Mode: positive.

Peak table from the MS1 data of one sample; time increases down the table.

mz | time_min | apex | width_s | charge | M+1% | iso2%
655.561 | 16.76 | 7.3e1 | 6 | - | - | -
674.646 | 16.76 | 6.7e1 | 6 | - | - | -
925.272 | 16.76 | 5.2e1 | 8 | - | - | -
610.595 | 16.77 | 1.1e2 | 5 | - | - | -
493.444 | 16.77 | 9.1e1 | 5 | - | - | -
479.426 | 16.77 | 8.9e1 | 11 | - | - | -
443.336 | 16.77 | 8.5e1 | 22 | - | - | -
688.663 | 16.77 | 6.1e1 | 2 | - | - | -
924.273 | 16.77 | 5.8e1 | 6 | 1 | 84 | -
615.169 | 16.77 | 5.7e1 | 5 | - | - | -
576.545 | 16.77 | 1.2e2 | 3 | - | - | -
585.492 | 16.77 | 1.0e2 | 14 | - | - | -
701.573 | 16.77 | 8.0e1 | 4 | - | - | -
676.669 | 16.77 | 7.0e1 | 8 | - | - | -
652.659 | 16.77 | 6.8e1 | 4 | - | - | -
708.675 | 16.77 | 5.9e1 | 5 | - | - | -
672.630 | 16.77 | 5.8e1 | 5 | - | - | -
688.521 | 16.77 | 5.4e1 | 3 | - | - | -
395.331 | 16.77 | 4.8e1 | 5 | - | - | -
472.380 | 16.77 | 4.0e1 | 5 | - | - | -
569.583 | 16.77 | 4.0e1 | 5 | - | - | -
331.209 | 16.77 | 3.8e1 | 10 | - | - | -
927.273 | 16.77 | 3.7e1 | 6 | - | - | -
626.203 | 16.78 | 1.2e2 | 8 | - | - | -
560.511 | 16.78 | 1.1e2 | 15 | - | - | -
394.330 | 16.78 | 8.6e1 | 7 | - | - | -
411.355 | 16.78 | 8.3e1 | 5 | - | - | -
466.416 | 16.78 | 8.2e1 | 2 | - | - | -
934.649 | 16.78 | 8.0e1 | 3 | - | - | -
654.594 | 16.78 | 8.0e1 | 9 | - | - | -
382.333 | 16.78 | 4.6e1 | 7 | - | - | -
654.213 | 16.78 | 4.3e1 | 6 | - | - | -
556.450 | 16.79 | 1.2e2 | 11 | - | - | -
521.471 | 16.79 | 1.1e2 | 20 | - | - | -
582.589 | 16.79 | 1.1e2 | 7 | - | - | -
477.410 | 16.79 | 9.3e1 | 5 | - | - | -
422.364 | 16.79 | 7.4e1 | 17 | - | - | -
660.639 | 16.79 | 7.2e1 | 7 | - | - | -
313.233 | 16.79 | 6.7e1 | 29 | - | - | -
368.302 | 16.79 | 5.6e1 | 6 | - | - | -
215.122 | 16.79 | 4.9e1 | 10 | - | - | -
444.345 | 16.79 | 4.7e1 | 10 | - | - | -
565.539 | 16.80 | 1.1e2 | 5 | - | - | -
584.486 | 16.80 | 1.0e2 | 6 | - | - | -
273.165 | 16.80 | 1.0e2 | 26 | - | - | -
526.526 | 16.80 | 9.0e1 | 11 | - | - | -
291.250 | 16.80 | 5.4e1 | 12 | - | - | -
369.313 | 16.80 | 5.1e1 | 12 | - | - | -
420.353 | 16.80 | 4.1e1 | 11 | - | - | -
646.604 | 16.81 | 1.1e2 | 12 | - | - | -
492.442 | 16.81 | 8.3e1 | 10 | - | - | -
518.460 | 16.81 | 8.1e1 | 9 | - | - | -
461.383 | 16.81 | 7.9e1 | 4 | - | - | -
421.348 | 16.81 | 6.8e1 | 11 | - | - | -
368.307 | 16.81 | 6.0e1 | 5 | - | - | -
613.508 | 16.82 | 1.2e2 | 5 | - | - | -
447.353 | 16.82 | 1.0e2 | 11 | - | - | -
510.498 | 16.82 | 9.7e1 | 5 | - | - | -
551.528 | 16.82 | 9.5e1 | 6 | - | - | -
541.443 | 16.82 | 8.0e1 | 14 | - | - | -
596.520 | 16.82 | 7.2e1 | 6 | - | - | -
661.635 | 16.82 | 4.4e1 | 5 | - | - | -
409.358 | 16.82 | 4.3e1 | 10 | - | - | -
542.437 | 16.83 | 1.3e2 | 12 | - | - | -
554.555 | 16.83 | 1.1e2 | 16 | 1 | 36 | -
551.515 | 16.83 | 1.0e2 | 4 | - | - | -
452.397 | 16.83 | 1.0e2 | 6 | - | - | -
477.405 | 16.83 | 8.9e1 | 17 | - | - | -
563.525 | 16.83 | 8.7e1 | 4 | - | - | -
664.652 | 16.83 | 8.1e1 | 4 | - | - | -
662.642 | 16.83 | 8.0e1 | 14 | - | - | -
591.411 | 16.83 | 5.0e1 | 6 | - | - | -
772.592 | 16.83 | 4.6e1 | 3 | - | - | -
710.640 | 16.83 | 4.5e1 | 6 | - | - | -
441.363 | 16.83 | 1.2e2 | 5 | - | - | -
601.502 | 16.83 | 1.2e2 | 8 | - | - | -
487.380 | 16.83 | 9.9e1 | 6 | - | - | -
650.643 | 16.83 | 9.4e1 | 5 | - | - | -
380.322 | 16.83 | 9.4e1 | 25 | - | - | -
475.394 | 16.83 | 9.3e1 | 15 | - | - | -
435.365 | 16.83 | 8.4e1 | 6 | - | - | -
474.386 | 16.83 | 6.2e1 | 8 | - | - | -
661.486 | 16.83 | 6.1e1 | 7 | - | - | -
690.682 | 16.83 | 5.5e1 | 5 | - | - | -
460.376 | 16.83 | 5.4e1 | 8 | - | - | -
725.614 | 16.83 | 5.2e1 | 5 | - | - | -
711.601 | 16.83 | 4.5e1 | 8 | - | - | -
833.227 | 16.83 | 4.1e1 | 4 | - | - | -
632.601 | 16.84 | 1.2e2 | 14 | - | - | -
616.475 | 16.84 | 1.0e2 | 3 | - | - | -
437.374 | 16.84 | 9.9e1 | 10 | - | - | -
621.593 | 16.84 | 9.1e1 | 5 | - | - | -
728.583 | 16.84 | 8.2e1 | 6 | - | - | -
699.586 | 16.84 | 7.3e1 | 8 | - | - | -
668.579 | 16.84 | 6.9e1 | 3 | - | - | -
754.646 | 16.84 | 4.9e1 | 11 | - | - | -
774.591 | 16.84 | 4.2e1 | 5 | - | - | -
389.283 | 16.84 | 4.1e1 | 7 | - | - | -
508.474 | 16.85 | 1.2e2 | 30 | - | - | -
593.577 | 16.85 | 9.0e1 | 4 | - | - | -
581.474 | 16.85 | 6.8e1 | 4 | - | - | -
724.609 | 16.85 | 6.1e1 | 5 | - | - | -
705.526 | 16.85 | 6.0e1 | 2 | - | - | -
747.570 | 16.85 | 5.9e1 | 11 | - | - | -
472.376 | 16.85 | 4.2e1 | 3 | - | - | -
834.239 | 16.85 | 4.1e1 | 4 | - | - | -
692.676 | 16.86 | 6.0e1 | 4 | - | - | -
407.329 | 16.86 | 5.2e1 | 6 | - | - | -
749.549 | 16.86 | 5.0e1 | 4 | - | - | -
424.360 | 16.87 | 1.3e2 | 6 | - | - | -
379.303 | 16.87 | 1.2e2 | 30 | - | - | -
452.401 | 16.87 | 1.0e2 | 10 | - | - | -
579.556 | 16.87 | 1.0e2 | 8 | - | - | -
546.491 | 16.87 | 1.0e2 | 12 | - | - | -
499.393 | 16.87 | 9.4e1 | 7 | - | - | -
581.567 | 16.87 | 9.2e1 | 10 | - | - | -
412.376 | 16.87 | 6.2e1 | 5 | - | - | -
726.628 | 16.87 | 5.8e1 | 5 | - | - | -
707.491 | 16.87 | 5.6e1 | 5 | - | - | -
403.300 | 16.87 | 5.3e1 | 9 | - | - | -
406.332 | 16.87 | 4.9e1 | 5 | - | - | -
542.430 | 16.88 | 1.2e2 | 5 | - | - | -
603.529 | 16.88 | 1.2e2 | 5 | - | - | -
636.630 | 16.88 | 1.1e2 | 11 | - | - | -
513.418 | 16.88 | 9.7e1 | 8 | - | - | -
555.448 | 16.88 | 8.9e1 | 19 | - | - | -
450.397 | 16.88 | 8.6e1 | 20 | - | - | -
698.614 | 16.88 | 8.5e1 | 9 | - | - | -
597.491 | 16.88 | 7.5e1 | 6 | - | - | -
476.411 | 16.88 | 7.1e1 | 9 | - | - | -
349.289 | 16.88 | 5.4e1 | 8 | - | - | -
498.508 | 16.88 | 4.7e1 | 6 | - | - | -
634.607 | 16.89 | 1.3e2 | 8 | - | - | -
413.266 | 16.89 | 1.2e2 | 6 | - | - | -
510.489 | 16.89 | 1.2e2 | 8 | - | - | -
626.545 | 16.89 | 1.1e2 | 9 | - | - | -
505.438 | 16.89 | 1.0e2 | 29 | - | - | -
574.526 | 16.89 | 1.0e2 | 24 | - | - | -
451.386 | 16.89 | 9.8e1 | 7 | - | - | -
461.380 | 16.89 | 9.7e1 | 6 | - | - | -
478.419 | 16.89 | 8.6e1 | 4 | - | - | -
354.285 | 16.89 | 7.3e1 | 16 | - | - | -
471.364 | 16.89 | 6.7e1 | 6 | - | - | -
672.625 | 16.89 | 6.0e1 | 5 | - | - | -
336.287 | 16.89 | 4.9e1 | 4 | - | - | -
322.292 | 16.89 | 4.8e1 | 10 | - | - | -
621.418 | 16.89 | 3.8e1 | 5 | - | - | -
549.509 | 16.89 | 1.1e2 | 8 | - | - | -
423.350 | 16.89 | 1.0e2 | 6 | - | - | -
540.538 | 16.89 | 9.9e1 | 13 | - | - | -
627.526 | 16.89 | 9.6e1 | 7 | - | - | -
425.375 | 16.89 | 9.1e1 | 7 | - | - | -
394.335 | 16.89 | 7.7e1 | 10 | - | - | -
744.582 | 16.89 | 7.1e1 | 7 | - | - | -
433.344 | 16.89 | 5.7e1 | 8 | - | - | -
291.255 | 16.89 | 4.5e1 | 3 | - | - | -
609.571 | 16.90 | 1.2e2 | 7 | - | - | -
549.497 | 16.90 | 1.1e2 | 6 | - | - | -
560.501 | 16.90 | 1.0e2 | 8 | - | - | -
501.404 | 16.90 | 8.7e1 | 3 | - | - | -
660.497 | 16.90 | 7.3e1 | 9 | - | - | -
446.341 | 16.90 | 6.7e1 | 4 | - | - | -
678.687 | 16.90 | 5.6e1 | 5 | - | - | -
588.529 | 16.91 | 1.3e2 | 4 | - | - | -
850.254 | 16.91 | 1.1e2 | 6 | 1 | 73 | 68
441.356 | 16.91 | 1.1e2 | 8 | - | - | -
684.586 | 16.91 | 1.0e2 | 4 | - | - | -
523.489 | 16.91 | 9.5e1 | 7 | - | - | -
644.598 | 16.91 | 9.2e1 | 4 | - | - | -
599.512 | 16.91 | 9.1e1 | 5 | - | - | -
539.518 | 16.91 | 7.9e1 | 4 | - | - | -
515.422 | 16.91 | 7.9e1 | 11 | - | - | -
525.514 | 16.91 | 7.8e1 | 8 | - | - | -
405.318 | 16.91 | 5.9e1 | 4 | - | - | -
751.512 | 16.91 | 4.4e1 | 4 | - | - | -
470.458 | 16.91 | 4.4e1 | 9 | - | - | -
864.269 | 16.91 | 4.1e1 | 6 | - | - | -
545.462 | 16.92 | 1.1e2 | 8 | - | - | -
519.450 | 16.92 | 1.0e2 | 11 | - | - | -
646.618 | 16.92 | 9.7e1 | 7 | - | - | -
568.577 | 16.92 | 9.7e1 | 15 | - | - | -
429.313 | 16.92 | 7.0e1 | 5 | - | - | -
395.333 | 16.92 | 5.4e1 | 9 | - | - | -
457.338 | 16.92 | 5.1e1 | 8 | - | - | -
920.710 | 16.92 | 4.8e1 | 6 | - | - | -
215.126 | 16.92 | 4.3e1 | 9 | - | - | -
621.409 | 16.92 | 3.8e1 | 3 | - | - | -
659.536 | 16.93 | 1.2e2 | 8 | - | - | -
455.379 | 16.93 | 9.8e1 | 4 | - | - | -
701.581 | 16.93 | 9.2e1 | 3 | - | - | -
567.472 | 16.93 | 6.8e1 | 4 | - | - | -
377.301 | 16.93 | 5.1e1 | 8 | - | - | -
458.359 | 16.93 | 4.8e1 | 6 | - | - | -
512.412 | 16.94 | 1.2e2 | 18 | - | - | -
517.418 | 16.94 | 1.1e2 | 8 | - | - | -
628.553 | 16.94 | 1.1e2 | 4 | - | - | -
616.575 | 16.94 | 1.0e2 | 15 | - | - | -
584.492 | 16.94 | 1.0e2 | 6 | - | - | -
543.449 | 16.94 | 9.9e1 | 5 | - | - | -
648.628 | 16.94 | 9.6e1 | 7 | - | - | -
